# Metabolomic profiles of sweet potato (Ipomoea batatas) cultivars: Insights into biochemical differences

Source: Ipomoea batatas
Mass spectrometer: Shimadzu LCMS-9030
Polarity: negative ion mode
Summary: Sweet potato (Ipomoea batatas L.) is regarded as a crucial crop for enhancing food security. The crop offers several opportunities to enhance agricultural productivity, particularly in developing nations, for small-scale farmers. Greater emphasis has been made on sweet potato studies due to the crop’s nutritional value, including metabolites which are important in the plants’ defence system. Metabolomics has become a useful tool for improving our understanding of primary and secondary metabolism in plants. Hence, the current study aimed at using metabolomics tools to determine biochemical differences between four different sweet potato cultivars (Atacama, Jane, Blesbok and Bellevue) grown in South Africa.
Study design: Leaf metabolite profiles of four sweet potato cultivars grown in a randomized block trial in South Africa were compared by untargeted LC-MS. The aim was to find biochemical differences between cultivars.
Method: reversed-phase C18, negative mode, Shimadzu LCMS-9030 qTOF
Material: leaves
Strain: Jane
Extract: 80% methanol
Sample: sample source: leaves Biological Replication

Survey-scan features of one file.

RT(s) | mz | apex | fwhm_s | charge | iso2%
39 | 191.3481 | 1.7e3 | 5 | - | -
39 | 383.2214 | 1.7e3 | 6 | - | -
39 | 191.3275 | 1.5e3 | 2 | - | -
39 | 149.0452 | 1.4e3 | 8 | - | -
39 | 533.3108 | 4.5e3 | 5 | - | -
39 | 267.0723 | 2.2e3 | 17 | - | -
39 | 223.0458 | 1.3e3 | 7 | - | -
40 | 110.9848 | 2.0e3 | 14 | - | -
40 | 384.0873 | 1.8e3 | 7 | - | -
40 | 454.1061 | 1.4e3 | 7 | - | -
40 | 173.0454 | 1.4e3 | 8 | - | -
40 | 436.1243 | 1.3e3 | 6 | - | -
40 | 663.0695 | 1.1e3 | 6 | - | -
40 | 390.1098 | 2.2e3 | 4 | - | -
40 | 601.0723 | 1.2e3 | 10 | - | -
40 | 377.0494 | 1.7e3 | 5 | - | -
40 | 191.2961 | 1.2e3 | 5 | - | -
40 | 254.0516 | 2.4e3 | 6 | - | -
40 | 245.0430 | 1.9e3 | 19 | - | -
40 | 379.1069 | 1.9e3 | 3 | - | -
40 | 589.0298 | 1.2e3 | 7 | - | -
40 | 191.9307 | 1.1e3 | 9 | - | -
41 | 219.0145 | 1.9e3 | 10 | - | -
41 | 405.0595 | 1.3e3 | 6 | - | -
41 | 186.0255 | 1.2e3 | 7 | - | -
41 | 239.0772 | 4.0e3 | 10 | - | -
41 | 181.0712 | 2.7e3 | 8 | - | -
41 | 134.0172 | 1.9e3 | 7 | - | -
41 | 191.2425 | 1.2e3 | 2 | - | -
42 | 405.0200 | 1.4e3 | 2 | - | -
42 | 142.9982 | 1.1e3 | 8 | - | -
42 | 460.9584 | 1.1e3 | 7 | - | -
42 | 496.9156 | 2.0e3 | 7 | - | -
42 | 452.9655 | 1.6e3 | 6 | - | -
42 | 191.4989 | 1.3e3 | 3 | - | -
43 | 362.9975 | 2.3e3 | 7 | - | -
43 | 134.0468 | 2.0e3 | 5 | - | -
43 | 594.8855 | 1.7e3 | 5 | - | -
43 | 707.0218 | 1.5e3 | 10 | - | -
43 | 682.9492 | 1.2e3 | 7 | - | -
43 | 145.0139 | 2.1e3 | 11 | - | -
43 | 144.0663 | 1.1e3 | 19 | - | -
43 | 191.3999 | 1.1e3 | 2 | - | -
43 | 191.2541 | 1.3e3 | 2 | - | -
43 | 650.9876 | 1.2e3 | 5 | - | -
43 | 326.9444 | 2.6e3 | 7 | - | -
43 | 459.9627 | 1.3e3 | 5 | - | -
43 | 470.9597 | 1.1e3 | 5 | - | -
44 | 571.0931 | 2.7e3 | 14 | 1 | -
44 | 556.9308 | 2.1e3 | 6 | - | -
44 | 442.9775 | 1.9e3 | 7 | - | -
44 | 473.9146 | 1.2e3 | 6 | - | -
44 | 191.3111 | 1.2e3 | 2 | - | -
44 | 433.0031 | 3.1e3 | 6 | - | -
44 | 415.0056 | 1.5e3 | 8 | - | -
44 | 191.2223 | 1.2e3 | 3 | - | -
44 | 405.0235 | 2.4e3 | 7 | - | -
45 | 688.9422 | 1.2e3 | 5 | - | -
45 | 644.9885 | 1.1e3 | 8 | - | -
45 | 112.0116 | 1.5e3 | 8 | - | -
45 | 364.9009 | 1.5e3 | 7 | - | -
45 | 533.3060 | 1.3e3 | 2 | - | -
45 | 547.0387 | 1.7e3 | 8 | - | -
45 | 540.9502 | 1.1e3 | 5 | - | -
46 | 441.0785 | 1.4e3 | 15 | - | -
46 | 417.0201 | 1.3e3 | 4 | - | -
46 | 191.1361 | 1.4e3 | 8 | - | -
46 | 205.0352 | 4.4e3 | 14 | 1 | -
46 | 221.0301 | 1.7e3 | 6 | - | -
46 | 435.9588 | 1.5e3 | 7 | - | -
46 | 191.2380 | 1.3e3 | 4 | - | -
46 | 129.0189 | 3.4e3 | 12 | - | -
46 | 243.0613 | 1.2e3 | 6 | - | -
47 | 563.1470 | 1.7e3 | 5 | - | -
47 | 413.0942 | 1.6e3 | 6 | 1 | -
47 | 452.9730 | 1.6e3 | 8 | - | -
47 | 326.9817 | 1.9e3 | 19 | - | -
47 | 191.1673 | 1.2e3 | 1 | - | -
47 | 175.0244 | 1.2e3 | 11 | - | -
48 | 117.0189 | 1.4e3 | 5 | - | -
48 | 533.2931 | 1.1e3 | 3 | - | -
48 | 513.1164 | 2.4e3 | 11 | - | -
48 | 191.2911 | 1.2e3 | 2 | - | -
48 | 318.0582 | 1.9e3 | 17 | - | -
48 | 459.1359 | 1.6e3 | 12 | - | -
49 | 360.0719 | 1.8e3 | 10 | - | -
49 | 586.0481 | 1.2e3 | 11 | - | -
49 | 147.0295 | 3.6e3 | 9 | - | -
49 | 337.0446 | 3.1e3 | 7 | - | -
49 | 533.3081 | 1.8e3 | 1 | - | -
49 | 545.1281 | 1.5e3 | 10 | - | -
49 | 243.0552 | 1.5e3 | 2 | - | -
50 | 342.1126 | 1.6e3 | 15 | - | -
50 | 399.0350 | 1.2e3 | 3 | - | -
50 | 423.0781 | 1.1e3 | 5 | - | -
50 | 551.1629 | 1.4e3 | 12 | - | -
51 | 322.1145 | 3.4e3 | 7 | - | -
51 | 405.0623 | 1.7e3 | 17 | - | -
51 | 484.0162 | 1.1e3 | 12 | - | -
51 | 191.2031 | 1.1e3 | 2 | - | -
